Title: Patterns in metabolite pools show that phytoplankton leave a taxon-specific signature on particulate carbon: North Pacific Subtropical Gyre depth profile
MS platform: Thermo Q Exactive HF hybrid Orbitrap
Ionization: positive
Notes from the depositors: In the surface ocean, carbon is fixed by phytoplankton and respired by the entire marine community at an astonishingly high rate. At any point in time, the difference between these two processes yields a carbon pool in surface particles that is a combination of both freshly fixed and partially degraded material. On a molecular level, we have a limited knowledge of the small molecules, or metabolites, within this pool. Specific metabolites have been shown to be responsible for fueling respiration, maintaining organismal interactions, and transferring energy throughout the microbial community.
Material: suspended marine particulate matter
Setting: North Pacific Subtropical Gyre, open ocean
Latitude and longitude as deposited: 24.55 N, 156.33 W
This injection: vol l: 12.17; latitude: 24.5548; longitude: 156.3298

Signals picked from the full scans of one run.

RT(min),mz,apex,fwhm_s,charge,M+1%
1.87,278.160,3.3e4,2,-,-
1.89,385.111,9.3e4,3,-,-
1.89,407.093,6.6e4,2,-,-
1.89,183.102,4.5e4,16,-,-
1.89,224.077,3.1e4,8,-,-
1.89,155.992,3.1e4,10,-,-
1.89,157.086,3.1e4,4,-,-
1.90,194.104,4.6e4,4,-,-
1.92,401.251,3.5e4,2,-,-
1.92,416.730,3.2e4,3,-,-
1.92,191.090,4.4e5,3,1,7
1.92,208.116,3.1e5,3,1,9
1.92,325.140,4.6e4,4,-,-
1.92,192.093,3.9e4,3,-,-
1.93,259.115,1.4e5,3,-,-
1.93,227.079,9.7e4,3,-,-
1.93,144.081,7.4e4,4,-,-
1.93,275.147,7.0e4,4,-,-
1.93,218.139,5.9e4,3,-,-
1.93,249.061,5.6e4,3,-,-
1.93,132.081,4.9e4,3,-,-
1.93,237.087,3.4e4,3,-,-
1.94,146.060,1.7e5,4,-,-
1.94,216.094,1.0e5,31,-,-
1.94,159.092,8.1e4,4,-,-
1.94,130.065,6.1e4,3,-,-
1.94,221.092,4.0e4,4,-,-
1.94,170.060,3.3e4,3,-,-
1.94,203.082,6.3e4,4,-,-
1.95,227.176,1.4e5,4,-,-
1.95,130.967,1.1e5,189,-,-
1.95,344.206,3.3e4,3,-,-
1.98,180.575,5.0e4,6,-,-
1.98,302.208,3.3e4,4,-,-
2.00,180.574,3.3e4,14,-,-
2.01,245.136,3.6e4,4,-,-
2.04,159.031,1.4e5,158,-,-
2.04,160.023,9.5e4,149,-,-
2.04,180.575,4.3e4,14,-,-
2.04,213.284,3.8e4,14,-,-
2.04,214.900,3.5e4,16,-,-
2.04,377.145,3.3e4,18,-,-
2.04,134.081,3.0e4,78,-,-
2.05,214.064,5.8e4,17,-,-
2.06,168.096,3.1e4,3,-,-
2.07,124.041,3.0e5,10,-,-
2.07,127.050,1.1e5,11,-,-
2.07,303.142,5.9e4,3,-,-
2.07,214.115,5.6e4,17,-,-
2.07,150.085,5.1e4,5,-,-
2.07,171.102,3.1e4,10,-,-
2.08,317.121,3.0e5,4,1,12
2.08,328.197,9.3e4,4,-,-
2.08,340.197,8.5e4,4,-,-
2.08,295.139,4.5e4,5,-,-
2.08,312.166,3.9e4,4,-,-
2.08,277.129,3.1e4,2,-,-
2.09,349.184,3.3e5,3,1,15
2.09,344.228,2.1e5,3,1,15
2.09,327.202,1.9e5,3,1,17
2.09,216.096,1.3e5,28,-,-
2.09,372.260,1.1e5,3,-,-
2.09,301.840,4.5e4,7,3,64
2.09,157.086,3.4e4,5,-,-
2.10,356.228,9.8e4,5,-,-
2.10,338.206,5.1e4,3,-,-
2.10,218.139,4.9e4,3,-,-
2.10,311.170,8.7e4,3,-,-
2.10,110.522,3.6e4,25,-,-
2.10,188.564,3.1e4,24,-,-
2.11,118.069,4.9e4,16,-,-
2.11,417.137,3.2e4,15,-,-
2.11,275.113,1.6e5,10,1,12
2.11,315.105,9.6e4,10,-,-
2.11,230.637,6.2e4,4,-,-
2.11,315.531,2.9e4,4,-,-
2.12,136.022,6.7e4,742,-,-
2.12,298.097,1.4e5,3,-,-
2.12,408.733,9.2e4,4,2,46
2.13,314.092,9.5e4,2,-,-
2.14,358.208,3.5e4,3,-,-
2.14,305.166,2.1e5,4,2,30
2.15,363.163,6.5e4,4,-,-
2.15,227.089,6.0e4,3,-,-
2.15,136.076,3.7e4,6,-,-
2.15,243.129,2.9e4,3,-,-
2.17,217.089,1.4e5,162,-,-
2.17,347.132,3.4e4,12,-,-
2.18,276.163,2.9e4,3,-,-
2.18,393.173,5.0e4,9,-,-
2.18,146.961,3.0e4,140,-,-
2.19,351.214,7.8e4,3,2,32
2.19,214.115,4.9e4,13,-,-
2.19,227.176,4.5e4,4,-,-
2.20,127.050,1.1e5,4,-,-
2.20,115.123,2.9e4,127,-,-
2.20,214.900,3.6e4,2,-,-
2.20,256.841,3.0e4,8,-,-
2.21,265.155,3.8e4,5,-,-
2.23,338.181,4.5e4,5,-,-
2.23,157.086,3.2e4,15,-,-
2.23,124.041,2.3e5,31,-,-
2.23,269.100,5.9e4,7,-,-
2.23,360.163,4.2e4,4,-,-
2.24,229.107,8.5e4,6,-,-
2.24,271.115,2.7e5,4,1,12
2.24,294.191,4.4e4,4,-,-
2.25,249.133,4.7e4,4,-,-
2.25,266.160,3.1e4,3,-,-
2.26,213.284,3.7e4,3,-,-
2.27,180.575,3.1e4,9,-,-
2.27,127.050,1.0e5,5,-,-
2.29,245.186,1.9e5,6,1,12
2.29,262.202,3.7e4,6,-,-
2.32,360.178,3.6e4,6,-,-
2.33,136.062,2.8e5,5,-,-
2.33,113.060,2.6e5,1,-,-
2.33,210.059,2.4e5,217,-,-
2.33,113.024,2.1e5,1,-,-
2.33,447.348,1.8e5,184,-,-
2.33,115.039,1.7e5,2,-,-
2.33,125.060,1.5e5,1,-,-
2.33,177.055,1.2e5,2,-,-
2.33,126.055,1.0e5,2,-,-
2.33,115.076,6.9e4,4,-,-
2.33,151.075,4.5e4,12,-,-
2.33,153.055,4.2e4,6,-,-
2.33,167.549,3.4e4,3,-,-
2.33,171.102,3.1e4,5,-,-
2.33,147.099,1.2e5,1,-,-
2.33,229.072,5.8e4,111,-,-
2.33,436.764,4.2e4,4,-,-
2.34,144.113,1.9e5,164,-,-
2.34,141.066,6.7e4,144,-,-
2.34,159.113,3.6e4,136,-,-
2.35,164.126,5.2e4,2,-,-
2.36,166.136,1.7e5,3,-,-
2.36,197.123,9.8e4,4,-,-
2.36,163.117,6.8e4,4,-,-
2.36,133.086,5.9e4,4,-,-
2.36,180.120,5.2e4,3,-,-
2.36,121.095,3.4e4,3,-,-
2.37,181.127,2.8e5,4,1,11
2.37,164.101,1.3e5,4,-,-
2.37,134.094,5.5e4,3,-,-
2.37,594.446,3.0e4,2,-,-
2.37,164.126,1.1e5,3,-,-
2.37,179.112,3.4e4,3,-,-
2.38,146.094,4.0e4,2,-,-
2.38,142.134,2.9e4,155,-,-
2.39,288.181,3.5e4,9,-,-
2.39,171.138,1.2e5,8,-,-
2.39,116.107,6.8e4,7,-,-
2.39,211.131,3.8e4,5,-,-
2.41,151.092,3.5e4,18,-,-
2.42,216.095,9.2e4,13,-,-
2.42,347.168,8.7e4,4,-,-
2.42,180.575,4.0e4,4,-,-
2.42,246.650,3.6e4,4,-,-
2.44,265.155,6.9e4,5,-,-
2.44,123.081,3.7e4,136,-,-
2.45,104.071,1.4e5,164,-,-
2.45,448.351,5.7e4,141,-,-
2.45,171.102,4.7e4,5,-,-
2.45,221.129,3.7e4,4,-,-
2.45,591.768,3.1e4,5,-,-
2.45,213.160,3.0e4,129,-,-
2.45,197.117,2.9e4,20,-,-
2.45,118.069,3.8e4,8,-,-
2.46,195.123,4.0e5,2,-,-
2.46,111.045,4.0e5,1,-,-
2.46,123.056,2.9e5,3,-,-
2.46,99.045,2.5e5,2,-,-
2.46,151.097,1.7e5,2,-,-
2.46,113.024,1.5e5,2,-,-
2.46,231.116,1.4e5,3,-,-
2.46,141.047,1.4e5,2,-,-
2.46,130.086,1.3e5,2,-,-
2.46,170.027,1.2e5,185,-,-
2.46,109.029,1.1e5,2,-,-
2.46,111.056,1.1e5,166,-,-
2.46,103.051,1.1e5,164,-,-
2.46,124.040,1.1e5,2,-,-
2.46,96.045,1.0e5,4,-,-
2.46,115.039,8.5e4,3,-,-
2.46,230.085,8.4e4,16,-,-
2.46,189.149,8.4e4,8,-,-
2.46,112.076,8.1e4,173,-,-
2.46,90.056,8.0e4,87,-,-
2.46,139.076,7.6e4,127,-,-
2.46,126.055,7.4e4,2,-,-
2.46,153.091,7.2e4,97,-,-
2.46,155.107,7.0e4,61,-,-
2.46,128.071,6.3e4,10,-,-
2.46,157.086,5.8e4,4,-,-
2.46,259.148,5.8e4,2,-,-
2.46,99.081,5.7e4,140,-,-
2.46,143.070,5.6e4,3,-,-
2.46,141.055,5.5e4,3,-,-
2.46,171.102,5.3e4,7,-,-
